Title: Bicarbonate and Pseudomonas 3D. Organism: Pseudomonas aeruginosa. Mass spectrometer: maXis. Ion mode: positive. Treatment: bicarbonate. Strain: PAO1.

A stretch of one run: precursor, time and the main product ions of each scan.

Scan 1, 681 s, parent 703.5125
121.103:111 131.065:108 184.074:265 258.158:103 265.249:96 302.944:100 313.274:159 339.290:106 352.312:114 356.158:96 445.375:128 488.312:100 533.266:110 563.501:999 564.505:268 567.860:100 594.401:142 605.556:129 642.388:111 666.321:118 701.504:245 703.513:914

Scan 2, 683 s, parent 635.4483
98.075:202 124.082:156 124.114:156 140.081:158 169.055:146 189.058:158 242.074:146 259.203:186 283.273:151 309.276:174 321.326:184 337.181:169 351.141:148 422.221:158 429.341:176 449.398:148 524.330:204 529.412:176 603.477:148 631.612:161 633.427:383 635.451:999

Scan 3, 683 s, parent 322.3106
91.054:170 97.049:179 106.063:150 107.085:135 109.096:118 110.084:126 111.063:146 114.942:170 120.081:116 123.080:137 135.115:113 143.080:150 145.072:111 149.021:111 182.070:109 190.028:111 204.085:109 210.118:140 223.267:146 284.203:120 293.248:113 322.308:999

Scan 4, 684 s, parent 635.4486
165.037:171 169.086:117 225.121:130 239.086:124 249.183:126 255.136:122 270.192:124 285.179:159 288.202:148 301.133:130 337.279:111 339.288:138 403.051:126 457.261:136 521.306:113 521.348:115 523.313:218 523.615:124 587.538:122 594.351:167 633.426:214 635.450:999

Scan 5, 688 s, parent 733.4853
81.065:51 83.047:49 97.096:59 174.897:50 184.072:259 221.006:57 251.085:77 260.161:71 265.262:89 279.088:68 297.101:82 353.166:56 589.516:507 590.525:274 591.535:86 617.405:78 673.466:63 675.498:52 676.472:75 730.521:78 731.522:77 733.485:999

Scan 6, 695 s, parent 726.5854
107.085:120 181.050:251 237.221:122 244.135:124 253.076:277 257.102:130 260.164:196 292.150:133 294.279:177 308.134:133 309.137:159 325.274:120 327.153:120 353.161:133 354.221:141 359.148:120 415.225:135 515.487:120 589.520:999 590.524:310 683.463:175 685.434:137

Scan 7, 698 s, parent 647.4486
101.071:121 211.061:138 245.120:120 251.044:118 253.988:127 278.150:116 286.147:120 304.148:114 335.132:136 339.294:121 350.173:133 362.340:120 364.180:138 421.221:112 435.235:116 515.311:140 535.325:308 538.811:106 587.419:174 599.509:116 645.556:148 647.451:999

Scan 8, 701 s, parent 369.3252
89.086:84 106.059:85 109.099:78 113.990:90 144.114:90 151.076:87 171.091:85 172.096:141 173.104:127 190.093:96 194.113:96 202.131:90 213.138:78 217.085:85 232.100:81 267.169:82 312.326:97 324.322:109 356.192:82 367.174:99 367.261:118 369.329:999

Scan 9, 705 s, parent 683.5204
181.052:633 190.817:702 227.190:554 233.070:554 253.071:613 260.164:583 261.208:752 269.079:742 289.195:613 305.019:623 414.156:594 439.196:544 439.321:633 487.148:742 496.268:583 505.249:633 550.245:583 552.355:663 607.390:999 663.442:969 681.402:989 681.567:673

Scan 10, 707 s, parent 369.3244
83.047:179 95.083:107 103.121:149 106.069:109 131.079:151 135.117:126 159.080:107 162.050:95 184.986:112 188.074:158 194.933:177 207.135:116 239.105:137 241.178:100 276.290:100 279.807:130 301.261:95 324.319:196 324.341:170 367.189:140 367.255:217 369.327:999

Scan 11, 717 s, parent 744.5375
69.068:126 101.095:124 118.075:145 184.071:372 187.079:151 191.100:128 217.108:153 233.075:149 251.090:684 269.100:999 270.108:221 271.104:288 311.111:158 319.266:128 337.286:151 381.300:137 685.430:153 687.484:254 687.569:133 688.466:183 742.521:154 744.537:881

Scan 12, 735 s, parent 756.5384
120.961:274 164.008:161 184.072:677 221.092:135 233.182:117 276.740:115 320.144:189 321.151:232 326.194:117 361.395:129 404.217:123 405.271:131 409.791:129 427.198:115 464.251:147 505.450:137 589.482:145 590.508:115 612.496:191 752.520:159 753.448:127 756.539:999

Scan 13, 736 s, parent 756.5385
148.979:61 161.196:52 164.005:95 184.071:261 192.065:58 207.169:63 260.174:56 292.162:67 302.136:65 320.150:149 321.156:74 361.141:53 448.240:55 473.097:60 584.402:132 587.263:57 590.520:61 696.517:63 709.473:93 710.470:52 754.201:71 756.533:999

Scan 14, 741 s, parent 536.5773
56.005:59 137.095:66 143.092:54 149.016:51 167.074:64 179.104:88 183.098:54 252.266:70 255.956:53 264.266:151 277.100:65 281.051:52 282.280:100 282.308:54 285.298:86 299.056:61 306.288:52 310.189:54 331.239:55 340.356:55 534.552:55 536.575:999

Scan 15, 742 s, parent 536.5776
85.098:111 125.097:103 163.151:117 172.863:102 190.052:145 213.117:109 224.278:114 256.269:114 264.266:200 281.049:117 282.278:263 284.296:195 285.298:152 299.065:100 318.787:165 335.118:100 338.357:123 339.253:109 340.360:148 381.802:108 415.825:102 536.578:999

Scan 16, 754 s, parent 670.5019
126.099:118 157.096:118 177.115:109 184.885:130 197.070:124 219.101:107 257.150:105 260.163:107 278.134:109 289.107:107 303.133:111 306.141:103 317.216:120 334.133:145 363.222:111 370.318:107 446.254:122 546.405:111 558.378:126 667.396:180 668.404:163 670.501:999

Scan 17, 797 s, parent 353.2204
83.058:141 96.956:126 145.976:143 148.085:999 149.071:330 149.088:249 150.076:149 152.118:124 162.131:170 179.062:130 182.826:145 189.116:143 198.857:128 210.888:119 213.125:124 217.882:158 230.141:718 232.105:121 255.898:119 256.124:130 280.146:121 285.972:121

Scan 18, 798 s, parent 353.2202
101.073:76 108.041:89 124.085:201 125.072:82 125.827:78 126.090:77 131.056:81 142.069:108 147.076:85 148.086:796 149.066:111 170.924:78 172.086:200 187.003:76 189.113:91 199.856:94 230.138:999 231.133:80 285.300:82 304.304:76 333.217:81 351.331:97

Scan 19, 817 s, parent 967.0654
177.981:76 208.976:85 213.085:85 230.887:89 232.924:88 247.932:77 248.910:85 254.203:83 262.926:95 266.918:79 506.777:101 676.947:91 677.698:93 706.082:81 786.546:109 804.542:85 848.907:103 887.650:91 922.012:999 923.010:127 939.634:120 963.289:108

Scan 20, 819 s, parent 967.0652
181.151:115 203.989:93 220.909:110 221.240:95 244.909:93 276.945:108 278.903:78 305.905:88 315.120:118 332.905:103 433.946:85 469.744:88 475.136:90 736.580:85 796.977:134 806.997:96 842.012:111 860.564:80 922.005:999 922.135:86 923.008:222 924.019:100
